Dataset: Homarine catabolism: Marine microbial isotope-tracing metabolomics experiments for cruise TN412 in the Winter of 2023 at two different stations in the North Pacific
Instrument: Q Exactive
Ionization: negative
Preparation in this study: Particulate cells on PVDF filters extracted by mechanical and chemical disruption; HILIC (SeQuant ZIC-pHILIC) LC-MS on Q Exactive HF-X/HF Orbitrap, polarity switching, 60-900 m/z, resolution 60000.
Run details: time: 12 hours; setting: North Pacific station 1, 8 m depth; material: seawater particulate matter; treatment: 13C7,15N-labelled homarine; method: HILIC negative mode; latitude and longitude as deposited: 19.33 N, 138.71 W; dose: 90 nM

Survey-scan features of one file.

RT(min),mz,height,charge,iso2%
13.79,118.008,2.6e4,-,-
13.80,151.039,3.9e4,-,-
13.82,244.906,7.8e4,-,-
13.83,288.887,3.3e4,-,-
13.83,228.070,2.3e4,-,-
13.85,107.035,6.7e4,-,-
13.85,61.027,5.2e4,-,-
13.85,132.056,3.7e4,-,-
13.86,65.013,6.9e4,-,-
13.88,144.975,3.9e4,-,-
13.88,168.049,2.9e4,-,-
13.90,71.013,4.9e4,-,-
13.91,118.941,2.6e4,-,-
13.93,86.024,3.5e4,-,-
13.93,61.010,3.3e4,-,-
13.94,131.034,1.3e5,-,-
13.94,163.024,4.5e4,-,-
13.94,197.006,3.7e4,-,-
13.96,154.959,4.0e4,-,-
13.96,201.038,2.7e4,-,-
13.96,113.023,2.5e4,-,-
13.98,115.920,2.7e4,-,-
13.98,109.941,2.6e4,-,-
13.99,199.170,3.6e4,-,-
14.01,161.045,5.0e4,-,-
14.01,394.851,3.2e4,-,-
14.02,284.268,3.4e4,-,-
14.04,61.001,2.3e5,-,-
14.04,168.049,4.3e4,-,-
14.05,112.984,3.8e4,-,-
14.05,227.018,3.5e4,-,-
14.07,344.853,4.4e4,-,-
14.07,95.975,4.0e4,-,-
14.09,213.074,1.4e5,-,-
14.10,115.003,1.6e5,-,-
14.10,137.027,5.2e4,-,-
14.10,82.005,3.2e4,-,-
14.10,220.887,2.8e4,-,-
14.12,61.027,5.7e4,-,-
14.12,503.162,2.8e4,-,-
14.13,74.993,1.0e5,-,-
14.13,138.019,5.2e4,-,-
14.13,135.020,3.1e4,-,-
14.15,283.629,3.6e4,-,-
14.15,278.881,3.4e4,-,-
14.15,212.875,3.1e4,-,-
14.15,150.937,2.1e4,-,-
14.16,294.904,5.9e4,-,-
14.18,246.930,5.2e4,-,-
14.18,190.918,3.9e4,-,-
14.18,143.071,3.2e4,-,-
14.18,148.112,2.8e4,-,-
14.19,61.003,1.6e5,-,-
14.19,71.013,6.5e4,-,-
14.21,227.018,2.7e4,-,-
14.23,140.965,7.6e4,-,-
14.23,107.035,4.2e4,-,-
14.23,181.014,4.0e4,-,-
14.23,211.279,3.5e4,-,-
14.23,145.013,2.6e4,-,-
14.24,61.017,6.1e4,-,-
14.24,78.958,3.3e4,-,-
14.24,118.008,3.0e4,-,-
14.24,147.029,2.4e4,-,-
14.26,141.001,8.9e4,-,-
14.27,172.970,4.4e4,-,-
14.27,114.934,3.6e4,-,-
14.27,280.906,2.6e4,-,-
14.30,152.986,6.8e4,-,-
14.30,82.960,2.7e4,-,-
14.32,131.034,4.1e4,-,-
14.34,175.024,3.6e4,-,-
14.34,207.050,3.4e4,-,-
14.35,167.057,4.3e4,-,-
14.35,61.008,3.5e4,-,-
14.35,198.968,2.7e4,-,-
14.37,256.891,6.4e4,-,-
14.37,146.965,5.5e4,-,-
14.37,394.851,4.3e4,-,-
14.37,61.009,3.6e4,-,-
14.38,328.879,7.3e4,-,-
14.38,339.905,2.7e4,-,-
14.38,164.939,2.0e4,-,-
14.40,214.081,1.4e5,-,-
14.40,134.894,4.0e4,-,-
14.40,148.025,2.3e4,-,-
14.41,148.961,5.0e4,-,-
14.43,196.935,4.0e4,-,-
14.43,406.903,3.3e4,-,-
14.43,92.024,2.9e4,-,-
14.45,170.996,3.1e4,-,-
14.46,184.938,6.2e4,-,-
14.46,283.638,4.3e4,-,-
14.49,61.027,6.7e4,-,-
14.49,148.112,3.1e4,-,-
14.52,205.160,1.0e5,-,-
14.52,61.004,6.9e4,-,-
14.52,86.024,2.7e4,-,-
14.54,115.920,4.4e4,-,-
14.54,212.875,3.2e4,-,-
14.54,165.040,2.2e4,-,-
14.55,256.236,6.1e4,-,-
14.57,204.913,1.3e5,-,-
14.57,166.957,8.8e4,-,-
14.57,180.958,7.3e4,-,-
14.57,99.925,3.6e4,-,-
14.59,228.932,1.5e5,-,-
14.59,190.918,3.6e4,-,-
14.59,322.863,3.0e4,-,-
14.60,312.012,3.1e4,-,-
14.62,188.939,1.6e5,-,-
14.62,328.925,5.3e4,-,-
14.62,206.046,4.4e4,-,-
14.62,148.112,3.4e4,-,-
14.65,222.915,2.3e5,-,-
14.66,162.959,2.2e5,-,-
14.66,83.024,1.5e5,-,-
14.66,91.021,1.5e5,-,-
14.66,138.941,5.7e4,-,-
14.66,121.051,2.7e4,-,-
14.68,135.970,3.7e4,-,-
14.70,61.027,6.4e4,-,-
14.70,168.049,2.7e4,-,-
14.71,91.029,8.9e4,-,-
14.71,145.051,2.3e4,-,-
14.73,344.853,4.6e4,-,-
14.73,199.170,3.3e4,-,-
14.74,61.006,3.7e4,-,-
14.74,259.023,3.7e4,-,-
14.76,149.008,2.0e5,-,-
14.76,288.887,3.9e4,-,-
14.76,148.961,3.5e4,-,-
14.76,350.870,3.1e4,-,-
14.76,293.176,2.9e4,-,-
14.76,211.279,2.8e4,-,-
14.77,118.008,4.4e4,-,-
14.77,71.013,3.4e4,-,-
14.77,278.882,3.1e4,-,-
14.77,284.268,2.5e4,-,-
14.79,214.080,1.2e5,-,-
14.79,168.961,3.1e4,-,-
14.81,120.971,5.6e4,-,-
14.81,235.121,4.6e4,-,-
14.81,339.904,4.0e4,-,-
14.81,114.933,3.6e4,-,-
14.81,196.935,3.0e4,-,-
14.81,164.939,2.8e4,-,-
14.82,122.967,2.0e5,-,-
14.82,107.035,1.2e5,-,-
14.82,132.056,1.1e5,-,-
14.82,262.908,1.0e5,-,-
14.82,250.948,5.7e4,-,-
14.82,254.919,4.9e4,-,-
14.82,215.010,3.0e4,-,-
14.85,138.019,3.4e4,-,-
14.87,65.013,7.0e4,-,-
14.87,115.920,2.5e4,-,-
14.87,220.887,2.2e4,-,-
14.88,92.049,6.8e4,-,-
14.88,334.896,3.3e4,-,-
14.90,154.959,3.7e4,-,-
14.91,223.046,1.0e5,-,-
14.91,117.018,3.0e4,-,-
14.93,158.934,1.5e5,-,-
14.93,117.928,5.5e4,-,-
14.95,152.917,1.4e5,-,-
14.95,212.875,2.6e4,-,-
14.96,214.080,1.2e5,-,-
14.96,218.905,1.0e5,-,-
15.29,198.927,2.1e5,-,-
15.33,96.888,1.9e5,-,-
15.41,75.008,1.8e5,-,-
15.46,215.074,2.0e5,-,-
15.46,103.998,1.5e5,-,-
15.46,254.894,1.3e5,-,-
15.48,141.001,8.9e4,-,-
15.50,61.027,1.3e5,-,-
15.51,283.265,2.1e5,-,-
15.51,220.939,1.5e5,-,-
15.51,259.840,1.3e5,-,-
15.53,97.009,6.7e4,-,-
15.54,87.044,2.2e5,-,-
15.54,61.017,1.5e5,-,-
15.56,120.056,1.9e5,-,-
15.56,145.051,1.4e5,-,-
15.56,134.035,1.3e5,-,-
15.56,136.051,1.0e5,-,-
15.56,61.027,9.8e4,-,-
15.57,87.008,5.7e4,-,-
15.59,218.905,1.3e5,-,-
15.59,470.898,7.4e4,-,-
15.59,276.842,6.3e4,-,-
15.59,171.138,4.8e4,-,-
15.61,92.024,1.2e5,-,-
15.61,434.827,1.1e5,-,-
15.63,196.885,2.0e5,-,-
15.63,412.844,7.7e4,-,-
15.64,154.965,1.1e5,-,-
15.66,232.883,1.3e5,-,-
15.66,76.969,1.1e5,-,-
15.66,214.081,1.1e5,-,-
15.67,65.013,2.2e5,-,-
15.67,352.834,6.0e4,-,-
15.67,96.977,5.5e4,-,-
15.67,212.018,4.6e4,-,-
15.67,195.931,4.4e4,-,-
15.69,316.873,4.9e4,-,-
15.70,237.124,5.7e4,-,-
15.72,61.027,6.9e4,-,-
15.72,212.133,3.9e4,-,-
15.75,74.024,3.9e4,-,-
15.78,61.005,8.6e4,-,-
15.80,173.009,5.7e4,-,-
15.80,567.541,3.4e4,-,-
15.80,179.882,2.5e4,-,-
15.81,492.880,6.3e4,-,-
15.83,61.027,8.6e4,-,-
15.83,436.803,7.4e4,-,-
15.83,136.891,2.5e4,-,-
15.84,184.976,4.7e4,-,-
15.88,148.112,3.8e4,-,-
15.91,456.809,1.1e5,-,-
15.92,612.829,2.6e4,-,-
15.94,338.835,5.2e4,-,-
15.94,308.048,4.0e4,-,-
15.94,61.010,3.9e4,-,-
15.94,332.838,3.3e4,-,-
15.97,352.824,6.8e4,-,-
15.99,175.024,2.2e5,-,-
15.99,109.040,1.3e5,-,-
15.99,107.035,8.0e4,-,-
15.99,165.019,7.0e4,-,-
15.99,61.005,6.8e4,-,-
15.99,112.998,3.9e4,-,-
16.02,82.960,2.4e4,-,-
16.03,117.018,1.6e5,-,-
16.03,214.080,1.4e5,-,-
16.03,209.009,1.2e5,-,-
16.03,254.857,9.8e4,-,-
16.03,450.792,8.9e4,-,-
16.03,132.056,3.6e4,-,-
16.05,218.885,7.3e4,-,-
16.05,256.236,4.3e4,-,-
16.05,283.630,3.8e4,-,-
16.05,339.905,3.8e4,-,-
16.05,114.935,3.0e4,-,-
16.07,61.027,6.7e4,-,-
16.07,406.016,3.0e4,-,-
16.08,212.132,4.5e4,-,-
16.11,214.081,1.4e5,-,-
16.11,136.939,6.4e4,-,-
16.11,161.008,5.5e4,-,-
16.11,211.279,3.0e4,-,-
16.13,191.019,1.3e5,-,-
16.13,396.788,3.5e4,-,-
16.13,88.003,3.3e4,-,-
16.13,93.018,2.9e4,-,-
16.15,238.891,1.5e5,-,-
16.15,149.008,4.2e4,-,-
16.15,472.775,2.7e4,-,-
16.15,197.885,2.3e4,-,-
16.16,232.874,8.9e4,-,-
16.16,141.001,8.8e4,-,-
16.16,123.901,4.7e4,-,-
16.16,216.897,4.0e4,-,-
16.18,61.004,6.6e4,-,-
16.18,61.008,3.6e4,-,-
16.18,136.891,3.1e4,-,-
16.18,238.878,2.9e4,-,-
16.19,117.928,1.0e5,-,-
16.21,120.937,3.9e4,-,-
16.21,135.970,2.9e4,-,-
16.23,102.055,3.2e4,-,-
16.23,162.959,2.7e4,-,-
16.26,358.841,6.3e4,-,-
16.26,132.056,4.8e4,-,-
16.26,61.010,3.3e4,-,-
16.29,115.075,1.5e5,-,-
16.29,61.027,5.9e4,-,-
16.31,337.907,5.3e4,-,-
16.31,176.932,4.7e4,-,-
16.31,157.011,3.1e4,-,-
16.31,308.049,3.1e4,-,-
16.32,322.830,5.0e4,-,-
16.32,284.268,3.6e4,-,-
16.32,148.112,3.5e4,-,-
16.34,260.874,7.6e4,-,-
16.35,320.828,1.1e5,-,-
16.35,386.034,8.1e4,-,-
16.35,319.828,5.5e4,-,-
16.35,312.856,4.4e4,-,-
16.35,374.805,4.3e4,-,-
16.35,283.629,3.5e4,-,-
16.35,170.996,2.9e4,-,-
16.37,240.871,1.1e5,-,-
16.37,317.828,7.2e4,-,-
16.37,239.871,5.1e4,-,-
16.39,318.827,8.6e4,-,-
16.39,314.830,8.2e4,-,-
16.39,156.894,3.9e4,-,-
16.39,228.070,3.3e4,-,-
16.39,223.025,2.7e4,-,-
16.40,238.870,7.3e4,-,-
16.40,236.870,4.9e4,-,-
16.40,162.893,4.6e4,-,-
16.40,242.873,4.5e4,-,-
16.40,309.856,4.2e4,-,-
16.40,135.970,3.3e4,-,-
16.42,234.872,6.3e4,-,-
16.42,316.827,5.5e4,-,-
16.42,160.892,3.7e4,-,-
16.42,143.915,3.3e4,-,-
16.42,227.016,2.8e4,-,-
16.43,163.062,8.2e4,-,-
16.43,61.017,7.6e4,-,-
16.43,133.013,4.5e4,-,-
16.43,159.893,3.1e4,-,-
16.43,114.019,2.6e4,-,-
16.45,91.029,2.3e5,-,-
16.45,132.056,2.1e5,-,-
16.45,120.056,1.4e5,-,-
16.45,92.024,1.2e5,-,-
16.45,145.051,1.2e5,-,-
16.45,68.013,1.1e5,-,-
16.45,105.045,1.0e5,-,-
16.45,148.051,8.1e4,-,-
16.45,82.029,7.7e4,-,-
16.45,121.051,7.6e4,-,-
16.45,130.040,7.6e4,-,-
16.45,237.871,7.0e4,-,-
16.45,123.055,6.4e4,-,-
16.45,136.051,6.2e4,-,-
16.45,107.024,5.9e4,-,-
16.45,86.024,5.4e4,-,-
16.45,122.035,5.1e4,-,-
16.45,81.045,4.8e4,-,-
16.45,171.067,4.5e4,-,-
16.45,82.040,3.4e4,-,-
16.45,94.029,2.7e4,-,-
16.45,96.008,2.6e4,-,-
16.45,250.948,2.6e4,-,-
16.47,237.124,6.6e4,-,-
16.47,133.032,2.2e4,-,-
16.48,152.917,1.9e5,-,-
16.48,214.080,1.2e5,-,-
16.48,61.027,5.9e4,-,-
16.50,240.880,3.6e4,-,-
16.50,360.820,2.3e4,-,-
16.52,117.928,1.3e5,-,-
16.52,294.849,5.3e4,-,-
16.52,138.940,2.8e4,-,-
16.52,93.017,2.4e4,-,-
16.53,478.790,2.7e4,-,-
16.55,156.939,9.4e4,-,-
16.57,114.935,2.5e4,-,-
16.58,134.915,1.5e5,-,-
16.58,116.959,9.2e4,-,-
16.58,174.908,6.3e4,-,-
16.58,276.848,4.1e4,-,-
16.58,254.865,3.4e4,-,-
16.58,238.878,2.7e4,-,-
16.58,228.070,2.3e4,-,-
16.61,61.005,5.5e4,-,-
16.63,235.121,3.3e4,-,-
16.64,158.934,2.2e5,-,-
16.64,194.906,1.2e5,-,-
16.64,212.875,2.2e4,-,-
16.66,339.904,2.2e4,-,-
16.68,283.630,3.3e4,-,-
16.69,192.910,1.1e5,-,-
16.69,184.938,4.1e4,-,-
16.69,109.941,3.1e4,-,-
16.71,114.933,6.5e4,-,-
16.72,123.901,3.9e4,-,-
16.72,129.018,3.8e4,-,-
16.72,61.009,3.0e4,-,-
16.74,61.017,7.5e4,-,-
16.76,131.082,3.4e4,-,-
16.76,140.965,2.3e4,-,-
16.77,199.170,4.0e4,-,-
16.77,115.920,2.4e4,-,-
16.79,140.982,5.3e4,-,-
16.79,169.098,4.3e4,-,-
16.79,312.895,4.2e4,-,-
16.79,300.866,3.5e4,-,-
16.79,352.887,2.4e4,-,-
16.79,139.937,2.3e4,-,-
16.82,74.993,7.6e4,-,-
16.82,61.027,6.1e4,-,-
16.82,258.882,5.8e4,-,-
16.82,212.018,4.1e4,-,-
16.84,154.972,2.7e4,-,-
16.86,134.894,2.1e5,-,-
16.86,78.918,8.5e4,-,-
16.86,136.891,7.5e4,-,-
16.86,276.847,3.4e4,-,-
16.86,151.039,3.3e4,-,-
16.87,61.027,6.3e4,-,-
16.87,93.008,4.2e4,-,-
16.87,107.024,2.4e4,-,-
